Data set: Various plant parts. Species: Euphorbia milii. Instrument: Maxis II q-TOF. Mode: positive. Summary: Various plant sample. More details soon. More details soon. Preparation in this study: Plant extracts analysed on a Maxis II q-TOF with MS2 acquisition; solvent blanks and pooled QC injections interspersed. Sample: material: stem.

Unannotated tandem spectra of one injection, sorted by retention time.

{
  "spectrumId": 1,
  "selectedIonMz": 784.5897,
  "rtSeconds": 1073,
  "mz": [235.0955, 279.0852, 280.0875, 297.0959, 353.1584, 354.1608, 409.2222, 465.2846, 595.4201, 596.4248],
  "rel": [150, 731, 110, 522, 999, 207, 212, 254, 375, 137]
}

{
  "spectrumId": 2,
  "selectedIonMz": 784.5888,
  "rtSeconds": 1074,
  "mz": [235.0957, 279.0848, 297.0961, 298.0983, 353.1587, 354.1612, 409.2207, 465.2832, 595.4205, 596.4244],
  "rel": [127, 614, 618, 104, 999, 209, 178, 180, 284, 112]
}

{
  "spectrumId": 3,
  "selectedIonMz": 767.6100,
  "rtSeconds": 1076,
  "mz": [278.1368, 322.1277, 323.1290, 340.1377, 378.1891, 396.2010, 397.2063, 508.3268, 509.3293, 620.4539],
  "rel": [263, 999, 174, 288, 409, 839, 141, 513, 135, 132]
}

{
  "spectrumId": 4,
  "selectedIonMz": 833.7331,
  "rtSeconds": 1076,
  "mz": [107.0871, 111.1176, 121.1004, 125.0586, 149.0956, 150.0997, 167.1051, 168.1091, 417.3729, 418.3738],
  "rel": [38, 38, 230, 43, 282, 38, 771, 75, 999, 254]
}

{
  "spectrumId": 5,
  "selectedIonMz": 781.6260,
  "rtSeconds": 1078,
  "mz": [279.0852, 297.0963, 336.1432, 353.1589, 392.2064, 409.2215, 410.2155, 465.2833, 522.3422, 595.4200],
  "rel": [396, 965, 728, 999, 337, 232, 219, 164, 229, 376]
}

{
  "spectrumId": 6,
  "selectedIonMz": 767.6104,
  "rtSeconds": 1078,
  "mz": [278.1375, 322.1278, 323.1302, 340.1375, 378.1916, 396.2009, 397.2030, 452.2641, 508.3269, 509.3290],
  "rel": [299, 999, 159, 212, 369, 626, 115, 127, 508, 128]
}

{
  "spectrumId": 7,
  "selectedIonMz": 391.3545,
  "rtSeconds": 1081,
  "mz": [93.0718, 107.0496, 121.1002, 139.0731, 149.0219, 149.0945, 167.0334, 167.1060, 168.1088, 357.3135],
  "rel": [209, 219, 726, 128, 892, 699, 364, 999, 133, 135]
}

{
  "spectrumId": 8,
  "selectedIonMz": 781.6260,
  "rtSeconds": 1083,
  "mz": [279.0853, 297.0959, 336.1430, 353.1583, 392.2056, 409.2210, 410.2173, 465.2841, 522.3417, 595.4216],
  "rel": [528, 993, 777, 999, 303, 245, 228, 257, 213, 441]
}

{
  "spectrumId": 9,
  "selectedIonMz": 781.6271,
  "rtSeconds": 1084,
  "mz": [279.0856, 297.0961, 336.1435, 353.1585, 392.2056, 409.2204, 410.2176, 465.2848, 522.3423, 595.4203],
  "rel": [560, 913, 936, 999, 326, 218, 270, 248, 225, 394]
}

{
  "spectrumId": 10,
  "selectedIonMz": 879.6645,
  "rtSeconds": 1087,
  "mz": [374.1583, 392.1695, 448.2330, 449.2350, 504.2950, 560.3588, 578.3672, 690.4929, 691.4990, 879.6632],
  "rel": [565, 702, 999, 254, 223, 193, 192, 418, 187, 216]
}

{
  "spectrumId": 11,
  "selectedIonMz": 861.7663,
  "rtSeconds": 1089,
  "mz": [123.1169, 151.1109, 169.1221, 170.1248, 191.1781, 393.3727, 394.3759, 395.3780, 409.3823, 410.3845],
  "rel": [43, 20, 999, 99, 30, 949, 251, 28, 79, 23]
}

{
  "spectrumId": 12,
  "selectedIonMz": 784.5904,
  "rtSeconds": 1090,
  "mz": [279.0851, 297.0961, 298.1002, 353.1588, 409.2215, 465.2834, 483.2950, 595.4212, 596.4245, 707.5461],
  "rel": [464, 999, 150, 773, 346, 333, 143, 473, 186, 260]
}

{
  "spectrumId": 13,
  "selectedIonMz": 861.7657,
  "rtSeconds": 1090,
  "mz": [123.1162, 151.1106, 169.1219, 170.1247, 191.1779, 393.3723, 394.3752, 395.3767, 409.3825, 410.3857],
  "rel": [43, 21, 999, 106, 27, 929, 249, 27, 78, 25]
}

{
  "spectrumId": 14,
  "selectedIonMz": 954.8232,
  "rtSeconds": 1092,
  "mz": [149.1318, 191.1788, 205.1940, 217.1938, 219.2094, 409.3831, 410.3855, 469.4044, 470.4074, 486.4291],
  "rel": [60, 315, 107, 109, 120, 999, 285, 432, 149, 74]
}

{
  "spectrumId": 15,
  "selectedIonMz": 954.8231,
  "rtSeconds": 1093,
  "mz": [149.1319, 191.1789, 205.1943, 217.1943, 219.2095, 409.3836, 410.3864, 469.4045, 470.4074, 486.4301],
  "rel": [46, 262, 86, 78, 91, 999, 277, 338, 115, 84]
}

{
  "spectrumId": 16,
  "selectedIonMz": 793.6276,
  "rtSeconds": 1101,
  "mz": [181.0482, 258.1479, 348.1434, 349.1457, 366.1555, 404.2062, 422.2171, 534.3417, 535.3444, 646.4670],
  "rel": [212, 103, 999, 195, 102, 404, 345, 290, 101, 98]
}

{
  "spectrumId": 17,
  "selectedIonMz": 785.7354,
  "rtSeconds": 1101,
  "mz": [95.0865, 123.0802, 141.0909, 142.0942, 169.1217, 297.0961, 353.1583, 393.3721, 394.3744, 395.3719],
  "rel": [80, 49, 999, 89, 138, 27, 24, 606, 174, 26]
}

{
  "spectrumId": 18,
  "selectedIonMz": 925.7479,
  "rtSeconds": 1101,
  "mz": [261.2208, 297.2556, 395.3652, 396.3693, 744.6849, 745.6897, 762.6970, 763.6995, 764.7028, 925.7578],
  "rel": [38, 33, 418, 90, 218, 98, 999, 597, 145, 52]
}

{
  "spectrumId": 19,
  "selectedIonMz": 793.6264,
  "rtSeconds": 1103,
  "mz": [181.0489, 258.1464, 348.1436, 349.1467, 366.1527, 404.2057, 422.2162, 478.2791, 534.3410, 535.3445],
  "rel": [182, 79, 999, 195, 124, 310, 324, 89, 233, 93]
}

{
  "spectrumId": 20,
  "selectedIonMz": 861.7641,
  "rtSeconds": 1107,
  "mz": [95.0862, 141.0911, 142.0949, 169.1218, 170.1255, 191.1782, 393.3722, 394.3752, 409.3822, 410.3848],
  "rel": [54, 664, 56, 408, 43, 36, 999, 284, 113, 39]
}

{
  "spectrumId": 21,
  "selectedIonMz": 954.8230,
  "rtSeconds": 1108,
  "mz": [177.1626, 191.1788, 203.1788, 205.1947, 217.1940, 219.2102, 409.3839, 410.3864, 469.4046, 486.4303],
  "rel": [53, 114, 121, 66, 56, 52, 999, 264, 153, 98]
}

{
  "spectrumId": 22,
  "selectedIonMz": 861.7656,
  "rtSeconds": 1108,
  "mz": [95.0863, 123.0805, 141.0912, 142.0938, 169.1208, 191.1782, 393.3726, 394.3745, 409.3821, 410.3855],
  "rel": [74, 37, 999, 92, 42, 41, 863, 247, 160, 44]
}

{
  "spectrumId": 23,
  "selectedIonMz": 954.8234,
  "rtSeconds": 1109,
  "mz": [149.1320, 177.1629, 191.1788, 203.1787, 205.1941, 217.1940, 409.3839, 410.3866, 469.4041, 486.4301],
  "rel": [40, 44, 113, 147, 75, 63, 999, 255, 50, 77]
}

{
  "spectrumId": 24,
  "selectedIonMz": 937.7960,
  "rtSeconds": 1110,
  "mz": [109.1015, 149.1320, 163.1479, 177.1627, 191.1787, 203.1786, 205.1939, 217.1940, 409.3832, 410.3859],
  "rel": [60, 62, 52, 60, 169, 183, 109, 99, 999, 300]
}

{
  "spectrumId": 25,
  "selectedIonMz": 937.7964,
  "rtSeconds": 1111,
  "mz": [109.1012, 149.1318, 177.1629, 191.1783, 203.1782, 205.1939, 217.1931, 231.2097, 409.3824, 410.3858],
  "rel": [58, 70, 58, 160, 207, 101, 93, 57, 999, 301]
}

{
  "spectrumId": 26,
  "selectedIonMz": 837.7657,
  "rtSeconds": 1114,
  "mz": [95.0863, 97.1019, 111.1174, 123.0803, 141.0910, 142.0940, 149.1323, 195.1372, 419.3879, 420.3905],
  "rel": [83, 47, 32, 251, 999, 104, 29, 76, 757, 239]
}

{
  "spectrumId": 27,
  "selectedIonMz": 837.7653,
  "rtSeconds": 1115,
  "mz": [109.1017, 123.0795, 141.0902, 149.1319, 177.1266, 195.1368, 196.1405, 419.3867, 420.3905, 678.6422],
  "rel": [44, 73, 294, 129, 86, 352, 45, 999, 251, 122]
}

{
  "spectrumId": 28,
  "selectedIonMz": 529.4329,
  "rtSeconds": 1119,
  "mz": [121.0610, 177.1624, 191.1782, 205.1953, 219.2121, 231.2088, 409.3818, 410.3859, 411.3898, 469.4049],
  "rel": [58, 87, 86, 58, 58, 105, 999, 494, 81, 58]
}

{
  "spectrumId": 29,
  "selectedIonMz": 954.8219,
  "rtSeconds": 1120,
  "mz": [191.1787, 219.2097, 231.2104, 409.3830, 410.3853, 411.3882, 469.4045, 470.4083, 486.4290, 487.4333],
  "rel": [36, 30, 34, 999, 321, 29, 95, 26, 212, 54]
}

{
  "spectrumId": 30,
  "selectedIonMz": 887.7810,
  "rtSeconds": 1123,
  "mz": [109.1016, 149.1318, 177.1264, 195.1366, 196.1407, 383.3667, 384.3700, 419.3881, 420.3911, 421.3936],
  "rel": [29, 143, 78, 373, 42, 412, 171, 999, 320, 33]
}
